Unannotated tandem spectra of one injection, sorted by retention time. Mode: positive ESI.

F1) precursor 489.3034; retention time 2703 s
71.0861:1 90.9767:2 270.8762:1 272.8729:1 334.8044:1 336.8031:3 338.7981:2 340.7964:2 352.7942:1 362.7799:2 364.7790:2 366.7762:2 409.2289:4 431.1790:1 445.2661:1 489.3002:100

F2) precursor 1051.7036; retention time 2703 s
73.0228:1 81.0339:1 90.9771:1 99.0041:1 142.8258:1 262.2520:2 428.0540:1 473.8363:1 669.6511:1 683.4457:2 739.7756:1 972.2645:1 994.2857:1 1012.3411:1 1051.7024:100

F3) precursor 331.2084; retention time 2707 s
98.9845:18 240.8664:4 258.8769:19 268.2633:12 269.2665:78 270.2697:10 284.8560:5 302.8667:23 331.2086:100

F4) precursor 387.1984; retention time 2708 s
57.0706:6 59.0499:6 60.0816:6 66.9102:7 69.0705:6 90.9771:8 111.1172:4 149.0232:27 191.0314:8 212.9522:22 230.9628:5 247.0939:20 256.9420:21 263.0886:16 274.9526:100 275.9566:5 278.1118:6 287.1461:87 288.1499:5 297.1674:6 321.1408:7 372.7626:4 387.1966:61

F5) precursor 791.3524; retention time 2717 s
59.0497:26 73.9122:4 90.9770:7 239.9448:5 272.9821:19 274.9792:25 308.1815:4 348.9892:32 349.9928:5 350.9864:100 463.3533:19 479.8436:5

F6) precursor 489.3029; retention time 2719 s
90.9766:2 95.0857:1 270.8764:2 272.8724:1 334.8059:2 336.8030:4 338.7982:2 340.7984:2 352.7943:1 362.7797:2 364.7788:3 366.7751:2 373.1358:1 409.2281:4 445.2713:1 489.3006:100

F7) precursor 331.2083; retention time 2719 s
98.9845:17 240.8661:5 258.8770:20 268.2632:13 269.2665:82 270.2696:11 284.8561:7 302.8667:25 331.2086:100

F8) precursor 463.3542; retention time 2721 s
86.0969:1 185.1145:1 463.3546:100

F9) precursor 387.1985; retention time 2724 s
57.0707:7 59.0498:5 59.0611:4 60.0815:9 69.0704:5 90.9771:7 111.1174:4 149.0233:27 191.0314:7 212.9524:23 230.9634:4 247.0937:19 256.9423:19 263.0887:17 274.9527:100 275.9568:6 287.1463:86 288.1499:5 292.9636:5 321.1415:6 372.7630:6 387.1964:49

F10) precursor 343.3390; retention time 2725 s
57.0707:7 61.0113:4 69.0706:4 71.0861:5 73.0475:8 75.0267:14 77.0423:17 79.0216:7 81.0705:4 83.0859:5 91.0578:33 93.0371:39 95.0856:4 97.1016:6 105.0733:15 111.1171:5 119.0888:7 133.1039:4 208.8765:7 243.0835:7 270.8762:7 274.8716:8 282.2428:100 282.2784:9 283.2456:8 333.2491:6

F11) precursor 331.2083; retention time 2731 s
98.9845:16 240.8659:4 258.8770:20 268.2632:12 269.2665:78 270.2696:12 284.8562:6 302.8666:24 331.2087:100

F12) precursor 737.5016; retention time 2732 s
59.0498:3 90.9771:11 164.0099:2 184.0739:2 311.1988:2 362.1753:2 576.5629:2 578.2701:2 737.5012:100

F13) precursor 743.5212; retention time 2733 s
59.0498:6 90.9771:6 184.0728:32 301.1410:100 302.1440:5

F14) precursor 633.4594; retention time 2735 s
59.0499:11 89.0603:5 90.9770:10 206.0422:14 256.2264:35 282.2420:15 492.4410:100 493.4436:14 633.4655:31

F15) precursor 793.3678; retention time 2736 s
59.0499:5 90.9774:4 272.9823:14 274.9793:19 348.9904:16 350.9869:100 465.3713:14 466.3730:6

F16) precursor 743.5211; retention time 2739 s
59.0499:7 90.9770:7 184.0734:16 301.1409:100 302.1432:7

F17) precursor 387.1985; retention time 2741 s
57.0706:7 59.0499:6 60.0816:9 69.0705:5 90.9771:10 111.1170:5 149.0232:26 191.0313:7 212.9523:24 247.0941:17 256.9418:23 263.0882:14 274.9527:96 275.9568:5 278.1128:5 287.1462:100 288.1497:6 292.9639:6 297.1673:5 321.1400:7 387.1967:54

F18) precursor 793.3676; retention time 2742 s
272.9822:13 274.9785:14 348.9890:18 349.9948:8 350.9869:100 465.3707:14

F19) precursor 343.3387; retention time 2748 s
57.0706:7 71.0861:5 73.0474:8 75.0266:15 77.0423:19 79.0214:7 91.0579:35 93.0370:43 97.1015:6 105.0734:16 119.0888:6 133.1042:5 208.8762:6 243.0837:6 270.8766:8 274.8723:9 282.2427:100 282.2784:10 283.2462:9 333.2473:4

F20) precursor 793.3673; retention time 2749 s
59.0498:4 90.9773:6 272.9827:14 274.9793:17 348.9892:15 349.9921:5 350.9870:100 465.3715:17 466.3745:5

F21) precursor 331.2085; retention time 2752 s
98.9845:15 258.8769:19 268.2632:11 269.2664:77 270.2696:11 284.8560:6 302.8666:22 331.2085:100

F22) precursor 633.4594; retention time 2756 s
59.0498:7 90.9770:8 256.2268:29 282.2423:18 284.2587:7 492.4409:100 493.4447:14 633.4658:25

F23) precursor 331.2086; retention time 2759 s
98.9845:16 240.8661:4 258.8770:22 268.2633:13 269.2666:84 270.2697:13 284.8559:7 302.8667:25 331.2087:100

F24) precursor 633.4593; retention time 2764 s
59.0500:8 90.9771:10 256.2271:27 282.2422:20 284.2577:7 492.4414:100 493.4455:15 633.4529:17

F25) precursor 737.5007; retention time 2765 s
55.9544:1 59.0499:2 90.9771:7 101.1182:1 184.0733:4 251.0520:2 364.7823:2 737.5015:100

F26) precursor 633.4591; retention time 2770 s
59.0499:8 90.9771:8 256.2273:23 282.2427:16 366.7787:7 492.4412:100 493.4430:16 633.4653:22

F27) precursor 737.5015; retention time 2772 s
59.0500:5 73.0290:2 90.9771:6 184.0737:3 187.0011:2 211.9146:2 737.5018:100

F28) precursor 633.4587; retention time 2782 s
59.0499:6 90.9772:6 256.2267:23 282.2419:19 284.2592:6 492.4409:100 493.4413:14 633.4515:19

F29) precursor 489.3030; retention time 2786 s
66.9906:2 66.9943:1 89.0598:1 90.9766:1 270.8759:1 272.8723:1 326.8098:1 334.8038:2 336.8039:4 337.8036:1 338.7996:1 340.7957:2 352.7970:1 362.7824:4 364.7802:3 366.7766:2 409.2288:4 429.2803:2 489.3002:100

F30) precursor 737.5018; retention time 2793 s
59.0499:2 90.9772:9 96.0889:1 184.0739:11 213.9593:2 310.8706:2 374.1922:2 470.3356:2 478.2834:2 482.3090:3 737.5013:100

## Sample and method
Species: Bathymodiolus brooksi
MS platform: Q Exactive
Preparation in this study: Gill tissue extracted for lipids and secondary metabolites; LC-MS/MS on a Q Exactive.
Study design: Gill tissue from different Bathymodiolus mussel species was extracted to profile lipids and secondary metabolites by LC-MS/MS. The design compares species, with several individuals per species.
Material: gill tissue
Project: Bathymodiolus comp
